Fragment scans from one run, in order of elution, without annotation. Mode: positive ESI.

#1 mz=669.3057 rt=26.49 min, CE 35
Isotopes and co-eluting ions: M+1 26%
571.485 (100), 556.285 (86), 504.312 (16), 539.358 (16), 651.419 (13), 538.156 (9), 510.395 (7), 557.352 (7), 588.689 (7), 522.495 (6), 424.412 (5), 469.350 (4), 634.520 (4), 652.637 (4)

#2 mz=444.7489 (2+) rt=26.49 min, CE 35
436.016 (100), 647.340 (68), 648.431 (20), 242.228 (10), 733.432 (10), 546.368 (8), 427.173 (5), 629.364 (5), 388.348 (5), 734.468 (4), 156.069 (4), 422.094 (4), 716.467 (3), 379.385 (2)

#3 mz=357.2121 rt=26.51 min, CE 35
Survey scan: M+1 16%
244.128 (100), 211.050 (41), 147.045 (22), 183.046 (10), 340.289 (9), 129.918 (8)

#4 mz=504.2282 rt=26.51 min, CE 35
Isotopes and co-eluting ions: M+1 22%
358.072 (100), 260.131 (63), 245.000 (35), 486.205 (34), 146.933 (15), 329.922 (8), 469.248 (7), 487.248 (7), 468.245 (6), 243.060 (4), 217.100 (3), 340.146 (2)

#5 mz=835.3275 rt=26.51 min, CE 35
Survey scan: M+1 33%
737.464 (100), 582.353 (16), 720.463 (9), 719.443 (8), 817.337 (5), 818.413 (4), 542.400 (4), 622.351 (3), 524.517 (3), 455.338 (3)

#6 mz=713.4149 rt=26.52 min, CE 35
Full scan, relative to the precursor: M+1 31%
357.254 (100), 244.139 (5), 549.171 (4), 358.356 (2)

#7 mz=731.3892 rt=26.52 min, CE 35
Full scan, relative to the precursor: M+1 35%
713.456 (100), 582.387 (15), 600.435 (12), 357.196 (11), 714.350 (10), 564.299 (9), 547.456 (8), 565.291 (8), 696.570 (7), 436.273 (6), 695.437 (5), 678.538 (5), 583.555 (4), 343.183 (4)

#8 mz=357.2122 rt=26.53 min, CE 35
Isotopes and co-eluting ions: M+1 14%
244.142 (100), 211.104 (43), 147.038 (22), 183.056 (11), 340.242 (9), 130.006 (7), 339.158 (3)

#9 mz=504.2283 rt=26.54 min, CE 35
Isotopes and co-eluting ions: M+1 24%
358.115 (100), 260.221 (66), 486.244 (41), 245.054 (36), 147.049 (15), 329.903 (6), 468.357 (5), 469.279 (4), 487.134 (4), 243.171 (4), 340.189 (3), 217.077 (2)

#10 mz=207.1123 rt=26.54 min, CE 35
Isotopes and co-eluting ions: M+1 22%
151.007 (100), 189.074 (29), 144.844 (20), 178.087 (17), 136.848 (14), 161.137 (7), 133.065 (5)

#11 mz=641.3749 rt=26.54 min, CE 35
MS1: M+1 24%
379.304 (100), 361.302 (42), 382.291 (28), 364.304 (22), 400.331 (19), 362.347 (12), 623.385 (9), 513.467 (7), 235.126 (7), 221.151 (7), 351.428 (7), 251.216 (6), 523.425 (6), 343.336 (4)

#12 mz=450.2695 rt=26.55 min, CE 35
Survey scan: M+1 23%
204.119 (100), 415.254 (54), 351.281 (54), 186.132 (35), 246.978 (22), 432.303 (21), 304.194 (15), 416.382 (14), 352.353 (11), 434.398 (10), 219.192 (9), 205.143 (9), 338.305 (8), 187.075 (8)

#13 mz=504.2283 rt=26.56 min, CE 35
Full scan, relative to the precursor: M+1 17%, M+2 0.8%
358.067 (100), 260.135 (68), 486.171 (42), 245.115 (31), 146.983 (13), 468.179 (8), 469.207 (6), 487.251 (5), 243.178 (4), 242.129 (3), 217.002 (2)

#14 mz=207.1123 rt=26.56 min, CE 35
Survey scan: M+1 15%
151.075 (100), 161.006 (57), 189.222 (52), 179.129 (47), 132.939 (35), 121.868 (33), 137.055 (23), 166.208 (21), 122.986 (19), 145.011 (18), 200.847 (13), 190.074 (9)

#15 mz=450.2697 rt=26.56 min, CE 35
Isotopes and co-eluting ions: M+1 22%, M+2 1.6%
204.112 (100), 351.247 (55), 415.345 (44), 186.123 (36), 247.123 (20), 416.319 (18), 432.344 (18), 352.343 (16), 434.416 (14), 304.337 (12), 338.307 (12), 322.185 (10), 219.068 (10), 205.187 (9)

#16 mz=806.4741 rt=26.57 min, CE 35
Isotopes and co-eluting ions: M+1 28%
697.386 (100), 788.371 (84), 796.954 (59), 749.830 (55), 641.379 (49), 671.307 (39), 659.831 (28), 698.115 (28), 640.315 (28), 688.966 (25), 746.242 (23), 632.605 (22), 730.814 (21), 558.359 (21)

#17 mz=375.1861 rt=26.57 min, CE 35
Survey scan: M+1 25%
357.166 (100), 340.139 (11), 339.062 (7), 244.077 (4)

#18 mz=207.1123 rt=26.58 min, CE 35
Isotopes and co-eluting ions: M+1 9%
189.090 (100), 133.091 (93), 150.995 (71), 144.912 (57), 185.919 (38), 161.148 (28), 129.889 (27), 190.151 (13), 194.794 (12), 104.846 (10), 88.874 (9)

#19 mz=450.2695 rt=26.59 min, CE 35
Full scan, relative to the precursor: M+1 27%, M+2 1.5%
204.084 (100), 351.231 (60), 415.286 (54), 186.056 (35), 247.000 (24), 432.289 (21), 416.333 (19), 304.209 (18), 352.309 (13), 219.053 (11), 434.360 (10), 129.052 (10), 205.125 (10), 333.194 (7)

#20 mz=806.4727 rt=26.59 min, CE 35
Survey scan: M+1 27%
796.909 (100), 697.665 (83), 641.237 (59), 788.433 (35), 739.969 (17), 789.374 (16), 797.724 (15), 774.614 (14), 680.479 (12), 632.526 (11), 790.092 (10), 624.361 (10), 584.460 (10), 688.392 (9)

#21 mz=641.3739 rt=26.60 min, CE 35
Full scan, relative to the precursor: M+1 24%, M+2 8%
379.272 (100), 361.322 (42), 382.334 (34), 400.313 (19), 364.269 (18), 362.273 (9), 251.171 (8), 513.354 (7), 263.210 (6), 623.446 (6), 221.148 (6), 343.281 (5), 523.323 (4), 235.200 (4)

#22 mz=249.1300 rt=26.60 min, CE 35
149.935 (100), 203.152 (19), 230.961 (17), 201.043 (6), 72.015 (3), 132.989 (2)

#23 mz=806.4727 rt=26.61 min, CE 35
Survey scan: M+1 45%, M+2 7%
697.987 (100), 796.738 (48), 788.073 (45), 632.439 (42), 640.778 (38), 746.055 (36), 749.172 (32), 697.334 (31), 658.802 (23), 788.998 (21), 633.788 (21), 642.401 (18), 631.655 (18), 660.541 (18)

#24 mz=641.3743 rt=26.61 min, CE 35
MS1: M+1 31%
379.289 (100), 361.332 (46), 382.206 (32), 400.330 (24), 364.240 (19), 513.232 (9), 623.519 (8), 221.157 (7), 362.331 (7), 343.357 (6), 251.158 (6), 235.226 (6), 263.185 (5), 523.395 (4)

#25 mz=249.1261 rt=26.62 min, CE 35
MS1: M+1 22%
149.920 (100), 203.072 (17), 230.904 (12), 201.125 (7), 72.021 (2)

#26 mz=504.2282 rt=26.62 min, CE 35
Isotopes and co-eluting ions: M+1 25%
359.074 (100), 358.064 (94), 260.167 (81), 487.315 (69), 261.218 (56), 244.904 (36), 246.002 (26), 146.892 (16), 469.390 (12), 470.354 (11), 486.272 (10), 488.396 (9), 242.790 (9), 148.085 (7)

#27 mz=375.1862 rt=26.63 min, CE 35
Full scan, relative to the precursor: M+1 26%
357.136 (100), 340.104 (11), 339.073 (8), 244.042 (4), 132.109 (3), 358.196 (2), 226.058 (2)

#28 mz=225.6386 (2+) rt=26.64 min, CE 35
351.274 (100), 204.181 (49), 247.049 (44), 219.191 (20), 71.987 (7), 186.071 (4), 352.324 (2)

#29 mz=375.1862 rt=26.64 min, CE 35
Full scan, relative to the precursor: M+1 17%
357.132 (100), 340.140 (12), 339.063 (8), 244.009 (3), 358.219 (3), 131.998 (2)

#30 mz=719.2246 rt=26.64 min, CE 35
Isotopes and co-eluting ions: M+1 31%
621.273 (100), 474.184 (49), 701.080 (21), 346.148 (17), 684.286 (15), 603.368 (14), 572.223 (11), 702.225 (8), 630.375 (7), 444.214 (7), 276.154 (7), 443.284 (7), 520.338 (6), 683.475 (4)

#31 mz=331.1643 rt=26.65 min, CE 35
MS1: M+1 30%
165.983 (100), 313.193 (33), 230.253 (11), 303.745 (9), 243.122 (8), 147.991 (7), 156.174 (7), 257.225 (7), 300.703 (7), 148.998 (5), 214.202 (5), 311.223 (4), 282.019 (4), 264.879 (4)

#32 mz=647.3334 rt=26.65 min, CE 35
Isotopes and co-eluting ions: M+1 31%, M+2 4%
630.388 (100), 629.367 (83), 516.273 (46), 449.221 (36), 448.278 (29), 429.204 (22), 517.303 (20), 612.402 (19), 430.300 (19), 498.290 (17), 499.303 (17), 611.403 (13), 431.353 (12), 411.219 (11)

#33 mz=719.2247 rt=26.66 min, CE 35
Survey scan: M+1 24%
621.322 (100), 474.302 (53), 684.239 (19), 346.224 (15), 603.290 (13), 572.291 (12), 701.304 (12), 276.148 (9), 630.414 (9), 443.194 (9), 444.113 (8), 702.262 (6), 328.109 (6), 520.310 (6)

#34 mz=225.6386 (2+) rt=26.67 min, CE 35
351.269 (100), 204.112 (47), 247.046 (47), 219.117 (21), 186.205 (4), 71.974 (4)

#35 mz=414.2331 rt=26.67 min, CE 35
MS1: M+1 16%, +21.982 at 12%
244.127 (100), 249.087 (4)

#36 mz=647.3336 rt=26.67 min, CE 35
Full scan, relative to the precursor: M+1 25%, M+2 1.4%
629.391 (100), 630.363 (62), 516.259 (43), 448.294 (29), 449.288 (19), 498.313 (18), 429.164 (17), 430.250 (16), 612.372 (15), 411.216 (15), 499.310 (15), 611.344 (12), 517.289 (12), 412.168 (7)

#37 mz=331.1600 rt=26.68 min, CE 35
166.025 (100), 313.387 (65), 308.903 (50), 243.291 (31), 265.133 (30), 210.011 (25), 244.188 (19), 217.246 (19), 316.226 (18), 308.173 (17), 317.136 (17), 286.026 (16), 147.851 (15), 202.993 (14)

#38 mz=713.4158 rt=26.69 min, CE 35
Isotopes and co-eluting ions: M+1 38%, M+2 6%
357.276 (100), 244.153 (8), 630.549 (5), 358.419 (3), 548.194 (2)

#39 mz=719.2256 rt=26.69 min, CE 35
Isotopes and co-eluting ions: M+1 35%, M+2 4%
621.325 (100), 474.167 (62), 603.372 (17), 684.375 (17), 701.279 (15), 346.243 (14), 572.153 (13), 702.328 (10), 276.163 (9), 443.146 (8), 328.206 (6), 444.197 (5), 520.341 (5), 630.419 (5)

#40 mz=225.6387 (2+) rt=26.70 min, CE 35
351.280 (100), 204.101 (54), 247.043 (48), 219.158 (19), 71.918 (5), 186.143 (5), 352.354 (2)

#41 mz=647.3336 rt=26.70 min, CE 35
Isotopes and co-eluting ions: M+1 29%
629.333 (100), 630.373 (73), 516.273 (47), 448.249 (25), 449.242 (20), 517.261 (19), 430.287 (19), 498.287 (18), 612.380 (17), 429.170 (15), 411.196 (15), 499.331 (14), 611.436 (11), 412.246 (7)

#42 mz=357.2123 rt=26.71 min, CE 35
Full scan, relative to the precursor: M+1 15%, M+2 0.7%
244.137 (100), 211.066 (44), 146.993 (24), 245.141 (14), 183.090 (10), 129.952 (9), 340.222 (8), 212.124 (6), 339.375 (2)

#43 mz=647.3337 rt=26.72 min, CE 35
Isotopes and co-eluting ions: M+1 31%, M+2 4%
629.360 (100), 516.279 (40), 448.277 (23), 498.320 (21), 429.222 (16), 611.330 (15), 411.269 (12), 430.319 (12), 630.413 (10), 612.470 (8), 347.197 (6), 394.226 (5), 230.042 (5), 481.234 (4)

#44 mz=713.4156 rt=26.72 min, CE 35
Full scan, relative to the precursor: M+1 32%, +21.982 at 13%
357.322 (100), 244.212 (4), 547.470 (3), 548.224 (3), 361.419 (2)

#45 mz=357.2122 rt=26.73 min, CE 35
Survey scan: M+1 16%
244.107 (100), 211.029 (46), 147.055 (25), 245.128 (24), 183.046 (11), 212.118 (9), 129.996 (9), 340.219 (8), 341.286 (4), 148.062 (3), 339.332 (2)

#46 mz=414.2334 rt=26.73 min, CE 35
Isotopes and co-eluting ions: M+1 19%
244.142 (100), 248.997 (2)

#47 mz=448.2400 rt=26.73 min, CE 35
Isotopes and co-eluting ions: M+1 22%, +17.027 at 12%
430.268 (100), 230.066 (61), 317.242 (22), 431.212 (8), 195.114 (7), 413.242 (6), 412.269 (6), 213.034 (4), 219.101 (2)

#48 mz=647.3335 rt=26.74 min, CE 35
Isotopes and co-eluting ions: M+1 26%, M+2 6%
629.373 (100), 516.364 (39), 448.276 (30), 498.323 (18), 411.278 (14), 611.380 (13), 429.264 (12), 430.323 (12), 630.380 (8), 612.461 (6), 347.250 (6), 594.495 (4), 394.264 (3), 481.293 (3)

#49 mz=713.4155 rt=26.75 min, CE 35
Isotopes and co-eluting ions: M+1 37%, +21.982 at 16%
357.301 (100), 244.117 (8), 696.447 (4), 548.578 (3), 585.478 (2), 624.363 (2)

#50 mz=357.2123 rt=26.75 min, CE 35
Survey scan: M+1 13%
244.154 (100), 211.045 (43), 146.959 (26), 245.132 (19), 183.068 (11), 340.224 (9), 129.996 (8), 212.066 (8), 341.242 (3), 339.347 (2)

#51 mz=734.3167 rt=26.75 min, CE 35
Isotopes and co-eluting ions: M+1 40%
588.339 (100), 570.263 (69), 716.372 (17), 457.152 (16), 475.243 (15), 358.181 (14), 552.258 (14), 715.416 (7), 560.203 (6), 717.388 (6), 504.185 (5), 698.429 (4), 412.360 (4), 542.044 (3)

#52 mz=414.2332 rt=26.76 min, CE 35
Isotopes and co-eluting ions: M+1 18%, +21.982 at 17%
244.139 (100), 248.979 (3), 405.807 (2)

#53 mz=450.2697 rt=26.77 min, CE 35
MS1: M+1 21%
204.100 (100), 351.274 (59), 415.399 (58), 186.115 (30), 246.977 (26), 432.333 (21), 304.164 (16), 219.154 (11), 128.951 (7), 414.447 (6), 187.115 (6), 333.111 (6), 169.073 (6), 431.190 (4)

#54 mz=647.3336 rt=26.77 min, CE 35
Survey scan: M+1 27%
629.374 (100), 516.245 (38), 448.350 (24), 498.284 (19), 429.174 (15), 611.380 (15), 430.304 (14), 411.221 (10), 612.485 (9), 630.441 (5), 347.292 (4), 481.341 (3), 394.358 (3), 230.138 (3)

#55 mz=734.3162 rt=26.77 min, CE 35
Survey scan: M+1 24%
588.350 (100), 570.377 (50), 457.119 (21), 475.207 (16), 358.034 (14), 716.369 (14), 569.754 (13), 552.293 (12), 715.469 (8), 560.370 (7), 698.489 (5), 346.260 (5), 542.205 (5), 412.192 (4)

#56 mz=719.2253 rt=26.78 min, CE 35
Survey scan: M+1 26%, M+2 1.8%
621.306 (100), 474.223 (51), 622.293 (27), 572.174 (18), 684.239 (18), 701.226 (15), 346.208 (15), 475.248 (14), 603.338 (13), 702.260 (11), 276.130 (9), 443.295 (9), 604.277 (6), 685.272 (5)

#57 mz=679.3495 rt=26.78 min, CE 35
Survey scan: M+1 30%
436.293 (100), 408.292 (19), 662.496 (14), 644.433 (14), 661.425 (13), 266.196 (13), 244.105 (10), 542.429 (8), 305.267 (6), 323.196 (6), 299.248 (5), 418.253 (4), 533.331 (3), 249.223 (3)

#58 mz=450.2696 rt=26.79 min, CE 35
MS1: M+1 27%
204.176 (100), 351.349 (61), 415.327 (48), 186.023 (29), 246.989 (24), 432.433 (13), 304.166 (12), 219.122 (11), 333.291 (9), 129.033 (7), 322.268 (5), 434.407 (5), 147.155 (5), 187.112 (4)

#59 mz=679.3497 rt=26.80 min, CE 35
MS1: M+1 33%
436.269 (100), 408.379 (11), 661.433 (10), 244.230 (10), 644.542 (10), 266.122 (9), 542.337 (9), 662.503 (8), 323.203 (6), 524.498 (5), 418.356 (5), 299.249 (3), 305.239 (3), 533.421 (3)

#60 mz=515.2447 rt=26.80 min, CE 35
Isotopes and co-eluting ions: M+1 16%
302.214 (100), 498.374 (7)

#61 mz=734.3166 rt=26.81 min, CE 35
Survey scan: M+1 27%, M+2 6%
588.335 (100), 570.207 (59), 716.397 (16), 457.192 (14), 552.196 (13), 475.278 (11), 715.556 (9), 560.322 (9), 504.184 (9), 698.361 (8), 358.263 (8), 699.451 (7), 346.196 (6), 439.121 (3)

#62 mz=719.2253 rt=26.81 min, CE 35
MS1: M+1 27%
621.317 (100), 474.187 (53), 622.305 (35), 475.221 (22), 572.211 (16), 684.368 (15), 701.344 (14), 603.337 (14), 702.284 (14), 346.244 (14), 276.084 (11), 443.299 (9), 685.364 (8), 444.252 (7)

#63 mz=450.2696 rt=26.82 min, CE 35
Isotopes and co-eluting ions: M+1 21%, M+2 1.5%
204.124 (100), 351.342 (63), 415.381 (59), 186.075 (30), 246.944 (27), 432.381 (25), 304.108 (17), 219.110 (15), 431.363 (15), 322.144 (9), 129.025 (7), 333.239 (6), 147.009 (4), 434.408 (4)

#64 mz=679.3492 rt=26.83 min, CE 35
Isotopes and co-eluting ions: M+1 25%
436.322 (100), 661.518 (13), 408.378 (11), 662.490 (11), 244.188 (9), 266.201 (9), 644.432 (9), 542.340 (7), 418.285 (5), 323.236 (4), 305.122 (4), 299.321 (3), 533.312 (3), 249.164 (3)

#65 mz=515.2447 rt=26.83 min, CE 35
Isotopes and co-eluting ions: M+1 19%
302.127 (100), 498.353 (6)

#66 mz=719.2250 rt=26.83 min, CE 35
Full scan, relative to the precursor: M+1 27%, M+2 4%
621.269 (100), 474.188 (57), 622.407 (39), 572.217 (20), 684.233 (18), 346.265 (17), 702.209 (16), 603.377 (14), 701.191 (14), 475.243 (12), 604.360 (7), 444.241 (6), 443.284 (6), 328.324 (6)

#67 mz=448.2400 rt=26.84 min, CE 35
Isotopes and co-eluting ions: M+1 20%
430.277 (100), 230.119 (78), 317.240 (19), 412.294 (9), 431.362 (7), 195.076 (6), 413.231 (5), 178.001 (5), 212.052 (3), 219.258 (3), 212.950 (3), 185.048 (2)

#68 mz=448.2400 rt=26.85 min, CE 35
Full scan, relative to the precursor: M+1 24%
430.258 (100), 230.116 (66), 317.206 (19), 431.274 (8), 195.141 (7), 413.296 (6), 412.273 (4), 212.058 (3), 212.943 (3)

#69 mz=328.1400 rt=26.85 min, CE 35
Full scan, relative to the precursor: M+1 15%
310.216 (100)

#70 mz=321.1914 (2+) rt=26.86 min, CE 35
312.786 (100), 379.287 (26), 263.195 (22), 362.334 (7), 361.410 (4), 298.274 (4), 494.320 (4), 289.726 (3), 477.422 (3), 513.342 (2), 380.238 (2)

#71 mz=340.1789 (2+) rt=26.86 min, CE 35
436.294 (100), 244.218 (47), 533.392 (8), 331.160 (6), 388.034 (4), 331.838 (4), 445.226 (2), 437.217 (2), 500.888 (2)

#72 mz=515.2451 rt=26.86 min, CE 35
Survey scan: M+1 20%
302.172 (100), 498.393 (10), 497.326 (3)

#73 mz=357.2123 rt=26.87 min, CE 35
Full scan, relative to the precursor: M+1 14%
244.169 (100), 211.087 (42), 146.982 (20), 183.131 (11), 340.223 (10), 129.925 (7), 339.135 (3)

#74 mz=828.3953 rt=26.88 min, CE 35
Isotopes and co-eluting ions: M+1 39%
810.507 (100), 594.385 (13), 576.352 (5), 691.476 (4), 364.346 (4), 448.233 (4), 682.574 (2)

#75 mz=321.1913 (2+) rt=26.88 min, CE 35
312.760 (100), 379.300 (24), 263.146 (22), 298.329 (7), 362.324 (5), 494.466 (4), 513.331 (3), 361.416 (3)

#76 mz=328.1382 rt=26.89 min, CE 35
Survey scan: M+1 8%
310.136 (100)

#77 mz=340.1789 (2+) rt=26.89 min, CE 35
436.252 (100), 244.096 (46), 331.408 (11), 533.415 (10), 437.176 (3)

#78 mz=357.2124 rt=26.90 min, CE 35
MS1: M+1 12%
244.096 (100), 211.047 (43), 147.031 (23), 182.987 (12), 340.230 (11), 130.002 (8), 348.407 (3), 339.207 (2)

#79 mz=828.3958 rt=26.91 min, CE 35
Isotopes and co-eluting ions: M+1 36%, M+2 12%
810.460 (100), 594.335 (11), 691.555 (6), 364.311 (4), 576.215 (4), 448.271 (3)

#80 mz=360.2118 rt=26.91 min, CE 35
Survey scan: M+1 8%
213.004 (100), 185.094 (17), 148.054 (9), 350.939 (6), 342.183 (3), 247.128 (2)

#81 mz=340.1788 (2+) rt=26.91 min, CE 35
436.301 (100), 244.214 (47), 533.399 (12), 331.171 (7), 437.183 (3), 331.849 (3), 146.890 (2), 226.166 (2)

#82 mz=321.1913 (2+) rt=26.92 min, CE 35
312.780 (100), 379.291 (24), 263.135 (22), 298.307 (7), 362.313 (6), 361.312 (4), 513.376 (3), 494.440 (3), 289.767 (3)

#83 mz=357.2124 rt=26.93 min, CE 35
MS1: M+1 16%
244.138 (100), 211.063 (45), 147.001 (21), 183.134 (10), 340.262 (9), 130.065 (7), 339.139 (3), 348.143 (3)

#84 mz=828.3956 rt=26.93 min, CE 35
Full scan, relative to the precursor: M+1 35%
810.495 (100), 594.231 (12), 691.353 (7), 576.448 (5), 364.419 (5), 448.551 (3), 447.689 (2)

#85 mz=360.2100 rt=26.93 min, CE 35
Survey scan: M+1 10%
212.995 (100), 185.104 (16), 147.951 (7), 350.829 (3), 247.129 (2)

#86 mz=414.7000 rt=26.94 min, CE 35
405.769 (100), 244.146 (72), 397.100 (10), 248.115 (5), 406.464 (4)

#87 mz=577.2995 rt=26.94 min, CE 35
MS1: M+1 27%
462.293 (100), 444.300 (36), 559.323 (33), 558.272 (16), 426.312 (14), 414.323 (10), 418.409 (6), 560.399 (6), 316.096 (5), 411.231 (5), 334.132 (5), 541.364 (5), 400.285 (5), 480.360 (5)

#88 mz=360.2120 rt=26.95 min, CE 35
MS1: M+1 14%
213.052 (100), 185.135 (16), 148.019 (6), 341.890 (3), 246.987 (3), 350.790 (2)

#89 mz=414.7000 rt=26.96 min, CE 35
405.799 (100), 244.130 (58), 397.053 (10), 248.130 (3)

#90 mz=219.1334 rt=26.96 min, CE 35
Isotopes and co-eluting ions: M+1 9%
201.029 (100), 173.041 (74), 132.057 (38)

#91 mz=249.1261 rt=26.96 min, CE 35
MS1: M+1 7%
149.956 (100), 231.043 (18), 203.050 (17), 201.138 (7), 133.042 (3)

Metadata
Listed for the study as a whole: food metagenome, blank sample
MS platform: LTQ-FT (Thermo Fisher Scientific)
This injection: food: Cheeses (processed); organism: food metagenome
Dataset: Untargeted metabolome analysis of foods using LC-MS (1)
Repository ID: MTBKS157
